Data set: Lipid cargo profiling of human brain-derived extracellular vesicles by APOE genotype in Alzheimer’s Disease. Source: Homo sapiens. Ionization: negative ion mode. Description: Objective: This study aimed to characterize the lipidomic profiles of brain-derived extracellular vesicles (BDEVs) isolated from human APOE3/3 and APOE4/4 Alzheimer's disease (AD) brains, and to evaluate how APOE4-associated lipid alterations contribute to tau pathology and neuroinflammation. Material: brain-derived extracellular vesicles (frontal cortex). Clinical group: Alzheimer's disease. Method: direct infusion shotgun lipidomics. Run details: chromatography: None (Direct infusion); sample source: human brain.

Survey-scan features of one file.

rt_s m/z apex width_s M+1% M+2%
190 902.935 5.3e4 4 - -
190 957.925 4.8e4 5 - -
190 851.639 4.8e4 4 - -
191 643.555 4.7e4 4 - -
191 618.967 4.0e4 6 - -
192 904.951 5.7e4 8 - -
192 600.533 5.3e4 6 - -
192 832.645 5.1e4 5 - -
192 658.572 4.4e4 5 - -
192 729.564 4.3e4 6 - -
192 847.663 4.0e4 5 - -
192 886.924 6.0e4 5 - -
192 627.532 4.8e4 6 - -
194 807.537 1.1e5 12 - -
194 994.886 7.2e4 20 - -
194 574.957 7.1e4 5 - -
194 717.527 6.8e4 17 - -
194 752.501 6.4e4 15 - -
194 714.302 6.1e4 7 - -
194 596.357 6.0e4 3 - -
194 780.952 6.0e4 4 - -
194 875.612 5.6e4 8 - -
195 748.501 9.3e4 8 - -
195 780.569 7.3e4 3 - -
195 952.933 4.6e4 7 - -
196 620.946 7.8e4 30 - -
196 575.957 6.5e4 3 - -
197 888.937 4.6e4 5 - -
197 700.501 1.4e5 4 - -
197 859.535 1.3e5 8 - -
197 892.535 1.3e5 5 - -
197 843.596 1.3e5 5 - -
197 901.628 1.2e5 5 - -
197 711.479 1.2e5 6 - -
197 711.905 1.0e5 5 - -
197 844.535 1.0e5 5 - -
197 911.566 1.0e5 8 - -
197 882.514 9.9e4 5 - -
197 853.580 9.8e4 10 - -
197 875.678 9.6e4 2 - -
197 708.438 9.4e4 6 - -
197 823.532 8.3e4 5 - -
197 631.508 7.3e4 5 - -
197 656.511 7.2e4 7 - -
197 763.526 6.8e4 11 - -
198 892.426 7.5e4 5 - -
198 619.416 1.0e5 5 80 -
199 867.932 1.4e5 5 - -
199 650.943 1.4e5 3 - -
199 924.927 1.4e5 4 - -
199 974.919 1.4e5 5 - -
199 708.937 1.4e5 5 - -
199 850.930 1.4e5 4 - -
199 956.925 1.3e5 4 - -
199 811.899 1.3e5 5 - -
199 943.429 1.3e5 5 - -
199 728.906 1.3e5 7 - -
199 942.423 1.3e5 4 - -
199 824.938 1.3e5 4 - -
199 626.446 1.3e5 3 - -
199 695.910 1.2e5 3 - -
199 678.909 1.2e5 8 - -
199 809.433 1.2e5 5 - -
199 734.942 1.2e5 6 - -
199 878.896 1.2e5 3 - -
199 861.895 1.2e5 3 - -
199 828.899 1.2e5 8 - -
199 992.421 1.2e5 4 - -
199 874.932 1.1e5 8 - -
199 627.453 1.1e5 5 - -
199 595.916 1.1e5 9 - -
199 890.933 1.1e5 4 - -
199 761.902 1.1e5 6 - -
199 628.912 1.1e5 6 - -
199 883.927 1.1e5 5 - -
199 798.530 1.0e5 5 - -
199 591.952 1.0e5 5 - -
199 856.931 1.0e5 7 - -
199 788.944 1.0e5 4 - -
199 894.891 9.8e4 6 - -
199 917.929 9.7e4 5 - -
199 574.957 9.1e4 2 - -
199 668.964 8.5e4 3 - -
199 645.913 8.4e4 13 - -
199 988.846 8.4e4 6 - -
199 600.946 8.3e4 13 - -
199 783.934 8.0e4 10 - -
199 804.541 7.6e4 5 - -
199 804.939 7.4e4 16 - -
199 682.508 7.4e4 8 - -
199 568.970 7.3e4 13 - -
199 794.951 6.9e4 12 - -
199 804.956 6.7e4 13 - -
200 726.482 3.9e4 5 - -
203 778.539 5.0e4 4 - -
203 845.567 4.2e4 5 - -
203 694.957 3.2e4 6 - -
204 737.493 3.7e4 3 - -
204 709.440 3.6e4 5 - -
204 723.479 5.8e4 3 - -
204 737.511 4.6e4 5 - -
206 653.493 6.2e4 6 - -
207 819.519 1.4e5 7 - -
207 818.532 1.3e5 3 - -
207 933.536 1.3e5 3 - -
207 917.541 1.2e5 6 - -
207 769.503 1.2e5 4 - -
207 844.608 1.2e5 5 - -
207 935.671 1.1e5 5 - -
207 865.576 1.1e5 4 - -
207 744.519 1.0e5 5 - -
207 580.326 1.0e5 12 - -
207 739.510 9.8e4 9 - -
207 791.542 9.7e4 4 - -
207 858.625 9.6e4 5 - -
207 768.958 9.0e4 8 - -
207 748.501 9.0e4 4 - -
207 659.520 8.9e4 6 - -
207 556.305 8.5e4 6 - -
207 778.539 8.2e4 10 - -
207 826.490 8.2e4 5 - -
207 755.543 8.1e4 3 - -
207 556.317 8.0e4 8 - -
207 940.831 7.9e4 5 - -
207 851.639 7.6e4 18 - -
207 631.509 7.0e4 4 - -
207 752.559 7.0e4 13 - -
207 821.518 7.0e4 5 - -
207 894.892 6.9e4 4 - -
207 876.652 6.8e4 4 - -
207 821.536 8.2e4 10 - -
208 818.583 1.2e5 5 - -
208 932.524 1.1e5 4 - -
208 772.524 1.1e5 5 - -
208 850.525 1.0e5 5 - -
208 779.580 9.0e4 8 - -
208 890.603 9.0e4 5 - -
208 808.512 8.6e4 10 - -
208 882.514 8.1e4 4 - -
208 903.609 8.0e4 6 - -
208 722.514 7.9e4 12 - -
208 874.932 7.9e4 7 - -
208 881.520 7.7e4 4 - -
208 845.567 7.6e4 4 - -
208 698.604 7.5e4 6 - -
208 681.525 7.4e4 21 - -
208 973.785 7.3e4 6 - -
208 832.645 7.2e4 4 - -
208 949.530 6.5e4 5 - -
208 717.527 6.4e4 3 - -
208 924.928 6.1e4 17 - -
208 659.539 5.8e4 6 - -
208 627.532 3.9e4 3 - -
209 811.899 8.5e4 2 - -
209 850.648 8.2e4 31 - -
209 757.503 6.8e4 4 - -
210 686.954 3.8e4 5 - -
210 796.562 6.9e4 2 - -
211 847.663 6.6e4 15 - -
211 993.426 7.4e4 22 - -
211 763.526 6.2e4 5 - -
211 810.440 6.1e4 17 - -
211 653.492 5.0e4 4 - -
211 937.942 5.0e4 5 - -
211 551.956 4.4e4 3 - -
211 787.856 4.1e4 5 - -
212 883.928 7.7e4 8 - -
212 809.433 6.2e4 11 - -
212 833.931 6.0e4 13 - -
212 710.952 6.0e4 5 - -
212 974.920 5.9e4 13 - -
212 824.939 5.9e4 5 - -
212 876.878 5.0e4 6 - -
212 704.945 4.9e4 13 - -
212 795.597 4.9e4 14 - -
214 618.967 3.9e4 5 - -
214 682.508 4.7e4 6 - -
214 574.957 4.1e4 4 - -
215 911.893 7.4e4 13 - -
215 678.909 5.6e4 5 - -
215 694.475 4.4e4 4 - -
215 724.948 3.9e4 6 - -
215 848.654 8.3e4 7 - -
215 726.481 5.5e4 19 - -
215 734.942 5.3e4 3 - -
215 828.577 4.9e4 8 - -
215 821.517 4.9e4 4 79 -
215 627.453 4.7e4 5 - -
215 762.506 4.0e4 5 - -
216 936.843 6.3e4 10 - -
216 973.785 5.6e4 6 78 -
216 742.333 5.3e4 9 - -
216 902.936 5.0e4 17 - -
216 860.436 4.9e4 5 - -
216 900.928 4.9e4 6 - -
216 655.563 4.3e4 7 - -
216 748.501 8.5e4 4 - -
216 755.542 5.9e4 10 - -
216 832.645 5.6e4 7 - -
216 994.885 5.3e4 4 - -
